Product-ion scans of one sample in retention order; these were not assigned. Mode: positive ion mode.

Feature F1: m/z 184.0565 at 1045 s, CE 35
above 50% of base peak: m/z 137.9974,156.0078
15-50%: m/z 117.0512,118.0351,135.0615,136.0455,136.9965,155.0070,161.0133,161.0407,179.0239,179.0510
below 15%: m/z 119.9877,143.0302,143.0486,161.0591,177.0268,178.0232

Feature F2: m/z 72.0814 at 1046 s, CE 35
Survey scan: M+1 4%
above 50% of base peak: m/z 72.0815
below 15%: m/z 55.0550,56.0502,57.0581

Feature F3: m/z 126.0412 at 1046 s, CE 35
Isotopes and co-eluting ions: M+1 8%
above 50% of base peak: m/z 101.0254,102.0223,103.0257,119.0358,120.0327,121.0150
15-50%: m/z 85.0514,121.0358
below 15%: m/z 84.9603,120.0145

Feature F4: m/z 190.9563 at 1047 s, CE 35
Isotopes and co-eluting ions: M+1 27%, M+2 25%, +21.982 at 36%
above 50% of base peak: m/z 190.9562
below 15%: m/z 108.9045,125.9074,148.1118

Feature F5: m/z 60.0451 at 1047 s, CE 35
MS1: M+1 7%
above 50% of base peak: m/z 60.0451,60.0645
15-50%: m/z 60.0582

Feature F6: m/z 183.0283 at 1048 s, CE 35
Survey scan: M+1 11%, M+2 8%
above 50% of base peak: m/z 136.9963,155.0068,178.0227
15-50%: m/z 160.0122
below 15%: m/z 135.9998,154.0101,183.0284

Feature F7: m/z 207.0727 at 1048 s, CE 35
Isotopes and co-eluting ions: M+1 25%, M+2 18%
above 50% of base peak: m/z 143.0301
15-50%: m/z 72.0869,100.0249,118.0350,161.0407,166.0464,198.9713
below 15%: m/z 62.8936,65.0545,121.0426,133.1054,191.2133,203.8875

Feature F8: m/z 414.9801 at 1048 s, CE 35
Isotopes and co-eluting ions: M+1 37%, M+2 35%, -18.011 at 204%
above 50% of base peak: m/z 214.0569
15-50%: m/z 119.0859,251.9807,301.9797
below 15%: m/z 66.9618,178.8087,274.9974,361.4075

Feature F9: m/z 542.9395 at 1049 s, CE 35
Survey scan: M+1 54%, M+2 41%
above 50% of base peak: m/z 216.0857,216.0990,301.9831
15-50%: m/z 61.9123,119.8968,206.7872,206.8699,213.0582,273.9944,277.0562,291.9603,295.3605,315.1476,333.4129,333.6510

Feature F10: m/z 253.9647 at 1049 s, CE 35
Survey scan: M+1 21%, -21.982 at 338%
above 50% of base peak: m/z 212.9384,230.9488,248.9470
15-50%: m/z 253.9639
below 15%: m/z 52.9610,85.0174,106.0613,141.0078,227.0020

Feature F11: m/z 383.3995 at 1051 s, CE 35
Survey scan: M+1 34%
above 50% of base peak: m/z 248.9465,266.9571,290.9240
15-50%: m/z 53.0394,111.0176,141.8418,203.2517,267.9583,308.9362,363.1766

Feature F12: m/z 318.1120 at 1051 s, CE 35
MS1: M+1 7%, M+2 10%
above 50% of base peak: m/z 290.0903,295.0958,313.1063
15-50%: m/z 248.0435,254.0332,270.0640,272.0796
below 15%: m/z 201.0072,219.0172,230.0331,268.0487,272.0437,286.0590,288.0747,318.1111

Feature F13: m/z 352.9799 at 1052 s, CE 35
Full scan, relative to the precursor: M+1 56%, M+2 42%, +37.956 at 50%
above 50% of base peak: m/z 192.9894,211.0002,216.0055
15-50%: m/z 234.0162,239.0215,326.8852
below 15%: m/z 61.9172,97.0101,108.0838,113.9756,203.0699,268.2131

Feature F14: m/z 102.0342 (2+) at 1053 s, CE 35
above 50% of base peak: m/z 60.9584,97.0081
15-50%: m/z 56.9656,79.0185,120.0238
below 15%: m/z 58.0659,59.0611,67.5105,74.0607,74.0971,78.9976,88.0237,90.5265

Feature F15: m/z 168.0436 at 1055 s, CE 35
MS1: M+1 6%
above 50% of base peak: m/z 102.0223,120.0326,145.0277
15-50%: m/z 122.0119,140.0223,163.0382
below 15%: m/z 84.0119,125.0381,143.0486,163.0203,168.0436

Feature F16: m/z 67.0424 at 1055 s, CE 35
above 50% of base peak: m/z 55.4590,56.1413,63.0777

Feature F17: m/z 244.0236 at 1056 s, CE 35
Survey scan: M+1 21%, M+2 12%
above 50% of base peak: m/z 197.9922
15-50%: m/z 100.0248,118.0350,179.9811,215.9559,218.0741,221.0076,233.9666,238.9726
below 15%: m/z 72.0851,129.9660,152.1632,188.9070,196.9842,202.9971,214.9563,226.1801,238.9346

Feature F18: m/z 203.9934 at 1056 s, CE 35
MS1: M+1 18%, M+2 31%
above 50% of base peak: m/z 154.9981,178.0141
15-50%: m/z 173.0088
below 15%: m/z 101.0256,136.9880,160.0041,180.9091,198.9941

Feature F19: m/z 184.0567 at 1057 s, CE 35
above 50% of base peak: m/z 137.9974,156.0078,179.0238
15-50%: m/z 117.0512,118.0352,135.0617,136.0457,136.9963,143.0302,155.0068,161.0135,161.0408,179.0513
below 15%: m/z 119.9878,154.0102,160.0121,161.0591,178.0232

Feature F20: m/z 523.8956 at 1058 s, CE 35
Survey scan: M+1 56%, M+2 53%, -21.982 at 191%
above 50% of base peak: m/z 272.9619
15-50%: m/z 54.9799,71.0359,139.9793,196.1091,220.2195,247.7933,249.9455,364.3917,393.3021

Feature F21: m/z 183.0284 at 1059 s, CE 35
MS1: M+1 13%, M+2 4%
above 50% of base peak: m/z 136.9963,155.0068
15-50%: m/z 160.0123,178.0228
below 15%: m/z 118.9861,154.0100

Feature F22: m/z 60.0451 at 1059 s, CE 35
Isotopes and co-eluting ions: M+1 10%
above 50% of base peak: m/z 60.0451,60.0645
15-50%: m/z 60.0582

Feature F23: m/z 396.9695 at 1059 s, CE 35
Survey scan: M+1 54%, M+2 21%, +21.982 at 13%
above 50% of base peak: m/z 192.9895,210.9999,216.0057,219.2541
15-50%: m/z 72.1031,79.9662,81.1003,117.8406,126.0709,127.0504,135.8214,154.9208,234.0160,301.9864,345.0047,345.3890,370.8959,379.0555

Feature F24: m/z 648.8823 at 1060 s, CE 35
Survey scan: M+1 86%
above 50% of base peak: m/z 291.9603
15-50%: m/z 127.0996,131.1604,290.9603,301.9851,302.8063,335.9282,376.1252,379.0425,384.8319,397.0623,437.4387,446.1379,482.3552,504.2202,538.3726,556.9738,584.8777

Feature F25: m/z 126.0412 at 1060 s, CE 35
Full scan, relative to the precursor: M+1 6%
above 50% of base peak: m/z 101.0255,102.0222,103.0256,119.0356,120.0328,121.0151,121.0360
15-50%: m/z 84.9604,85.0515,100.0249,120.0144
below 15%: m/z 84.0565,104.0018,118.0353,126.0415

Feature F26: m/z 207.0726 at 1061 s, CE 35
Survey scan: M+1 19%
above 50% of base peak: m/z 143.0301
15-50%: m/z 100.0248,106.1238,118.0352,120.0146,161.0405,166.0458,202.0229

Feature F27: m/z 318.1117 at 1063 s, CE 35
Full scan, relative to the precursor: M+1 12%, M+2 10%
above 50% of base peak: m/z 290.0904,295.0957,313.1064
15-50%: m/z 248.0436,254.0330,270.0645,272.0436,272.0799,288.0744
below 15%: m/z 201.0067,219.0173,230.0335,268.0492,268.9460,286.0595,318.1124

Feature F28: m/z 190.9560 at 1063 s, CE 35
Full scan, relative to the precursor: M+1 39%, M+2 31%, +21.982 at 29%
above 50% of base peak: m/z 190.9562
below 15%: m/z 72.0685,81.0219,116.0710

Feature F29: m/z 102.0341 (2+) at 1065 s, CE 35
above 50% of base peak: m/z 60.9584,97.0080
15-50%: m/z 56.9655,79.0184,88.0236,120.0238
below 15%: m/z 67.5105,74.0607,74.0970,76.5158,78.9975,90.5264

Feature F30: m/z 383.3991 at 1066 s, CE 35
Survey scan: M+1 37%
above 50% of base peak: m/z 215.8486
15-50%: m/z 193.1342,248.9472,266.9574,290.9240,301.9935,307.9380,308.9371
below 15%: m/z 60.0429,72.0797,105.0411,117.0145,271.7103,289.9736,314.6611,316.9292

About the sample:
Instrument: Q Exactive
Study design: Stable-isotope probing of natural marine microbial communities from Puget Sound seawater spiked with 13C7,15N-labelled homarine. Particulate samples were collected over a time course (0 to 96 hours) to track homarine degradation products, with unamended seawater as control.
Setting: Puget Sound seawater, 8 m depth, summer
Treatment: 13C7,15N-labelled homarine
Method: HILIC positive mode DDA
Material: marine particulate matter on filter
Time: 0 hours
Dose: 90 nM
Latitude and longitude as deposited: 48.15 N, 123.01 W
Dataset: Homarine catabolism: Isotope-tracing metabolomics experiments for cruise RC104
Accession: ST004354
